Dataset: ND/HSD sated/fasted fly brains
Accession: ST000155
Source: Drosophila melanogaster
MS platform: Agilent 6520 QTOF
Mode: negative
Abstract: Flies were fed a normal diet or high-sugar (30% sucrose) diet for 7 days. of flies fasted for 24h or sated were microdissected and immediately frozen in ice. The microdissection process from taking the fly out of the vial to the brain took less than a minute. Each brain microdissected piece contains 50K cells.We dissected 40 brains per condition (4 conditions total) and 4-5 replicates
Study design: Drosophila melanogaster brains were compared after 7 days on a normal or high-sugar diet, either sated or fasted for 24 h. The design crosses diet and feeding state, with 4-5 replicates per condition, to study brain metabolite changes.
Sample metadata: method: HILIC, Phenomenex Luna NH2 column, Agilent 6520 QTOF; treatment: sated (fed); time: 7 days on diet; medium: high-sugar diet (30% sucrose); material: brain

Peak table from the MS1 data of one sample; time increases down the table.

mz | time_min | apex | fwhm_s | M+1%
304.062 | 18.54 | 8.8e2 | 28 | -
371.865 | 18.54 | 8.1e2 | 8 | -
444.861 | 18.54 | 7.9e2 | 8 | -
196.904 | 18.58 | 1.2e3 | 16 | -
150.934 | 18.59 | 8.3e2 | 26 | -
194.940 | 18.61 | 1.4e3 | 13 | -
490.798 | 18.61 | 7.4e2 | 16 | -
518.848 | 18.68 | 1.2e3 | 29 | -
296.038 | 18.68 | 1.1e3 | 8 | -
217.083 | 18.68 | 8.6e2 | 5 | -
457.830 | 18.68 | 7.0e2 | 7 | -
395.868 | 18.69 | 1.8e3 | 16 | -
473.842 | 18.69 | 1.1e3 | 14 | -
311.903 | 18.69 | 8.2e2 | 10 | -
431.225 | 18.71 | 2.7e3 | 7 | -
456.833 | 18.71 | 2.0e3 | 11 | -
412.824 | 18.71 | 1.6e3 | 45 | -
294.891 | 18.71 | 1.4e3 | 14 | -
368.048 | 18.71 | 1.4e3 | 5 | -
312.904 | 18.71 | 1.3e3 | 7 | -
293.889 | 18.71 | 1.2e3 | 7 | -
587.346 | 18.71 | 1.0e3 | 8 | -
461.193 | 18.71 | 1.0e3 | 7 | -
573.317 | 18.71 | 9.7e2 | 5 | -
417.212 | 18.71 | 9.5e2 | 7 | -
313.055 | 18.71 | 7.8e2 | 11 | -
594.776 | 18.71 | 7.3e2 | 9 | -
431.221 | 18.73 | 2.5e3 | 9 | -
534.808 | 18.73 | 2.4e3 | 15 | 43
543.326 | 18.73 | 1.8e3 | 7 | -
376.136 | 18.73 | 1.7e3 | 6 | -
194.936 | 18.73 | 1.5e3 | 9 | -
366.985 | 18.73 | 1.2e3 | 9 | -
578.816 | 18.73 | 1.1e3 | 18 | 40
257.925 | 18.73 | 1.1e3 | 20 | -
203.067 | 18.73 | 9.8e2 | 7 | -
552.820 | 18.73 | 8.7e2 | 16 | -
173.101 | 18.73 | 8.5e2 | 24 | -
729.341 | 18.73 | 8.1e2 | 6 | -
272.882 | 18.73 | 7.2e2 | 5 | -
691.981 | 18.73 | 6.8e2 | 11 | -
335.902 | 18.74 | 2.1e3 | 33 | -
414.874 | 18.74 | 1.8e3 | 11 | -
499.304 | 18.74 | 1.6e3 | 9 | -
319.099 | 18.74 | 1.1e3 | 7 | -
440.872 | 18.74 | 1.1e3 | 40 | -
360.141 | 18.74 | 8.8e2 | 5 | -
255.063 | 18.76 | 1.4e3 | 5 | -
503.961 | 18.78 | 1.4e3 | 17 | -
144.066 | 18.78 | 1.1e3 | 9 | -
164.011 | 18.78 | 1.1e3 | 9 | -
305.080 | 18.79 | 9.3e2 | 7 | -
128.036 | 18.79 | 9.1e2 | 12 | -
541.267 | 18.79 | 7.7e2 | 6 | -
455.277 | 18.81 | 2.0e3 | 10 | 20
157.124 | 18.81 | 1.5e3 | 47 | -
120.035 | 18.81 | 1.3e3 | 5 | -
255.232 | 18.81 | 1.3e3 | 37 | -
365.988 | 18.81 | 1.1e3 | 8 | -
1034.987 | 18.81 | 1.0e3 | 6 | -
425.984 | 18.81 | 9.2e2 | 14 | -
143.108 | 18.81 | 8.4e2 | 16 | -
59.015 | 18.83 | 1.6e3 | 13 | -
189.059 | 18.83 | 1.1e3 | 8 | -
441.260 | 18.84 | 7.5e2 | 6 | -
58.030 | 18.86 | 8.4e2 | 12 | -
218.004 | 18.86 | 7.9e2 | 9 | -
112.041 | 18.88 | 2.3e3 | 11 | -
132.032 | 18.88 | 1.9e3 | 12 | -
369.988 | 18.89 | 1.2e3 | 9 | -
157.034 | 18.89 | 6.8e2 | 11 | -
497.241 | 18.89 | 6.8e2 | 10 | -
210.914 | 18.93 | 9.5e2 | 10 | -
397.236 | 18.93 | 7.4e2 | 9 | -
134.974 | 18.94 | 8.3e2 | 7 | -
411.252 | 18.96 | 2.0e3 | 6 | -
141.018 | 18.96 | 1.2e3 | 6 | -
138.940 | 18.96 | 9.9e2 | 3 | -
794.009 | 18.98 | 2.7e3 | 4 | -
880.024 | 18.98 | 2.5e3 | 5 | 29
1031.986 | 18.98 | 2.0e3 | 7 | -
1030.013 | 18.98 | 1.8e3 | 6 | -
194.939 | 18.98 | 1.8e3 | 14 | -
1062.017 | 18.98 | 7.1e2 | 9 | -
300.046 | 18.98 | 6.9e2 | 7 | -
466.961 | 19.03 | 6.8e2 | 9 | -
192.919 | 19.03 | 6.8e2 | 9 | -
152.055 | 19.06 | 8.1e2 | 6 | -
398.873 | 19.06 | 8.1e2 | 7 | -
392.949 | 19.06 | 7.3e2 | 7 | -
329.047 | 19.08 | 1.8e3 | 8 | -
240.021 | 19.08 | 1.5e3 | 7 | -
313.984 | 19.08 | 8.4e2 | 7 | -
317.997 | 19.08 | 8.4e2 | 9 | -
152.060 | 19.08 | 8.1e2 | 9 | -
300.067 | 19.08 | 7.7e2 | 7 | -
392.958 | 19.08 | 7.1e2 | 10 | -
236.002 | 19.11 | 1.2e3 | 8 | -
198.968 | 19.11 | 1.1e3 | 6 | -
156.958 | 19.13 | 1.6e3 | 10 | -
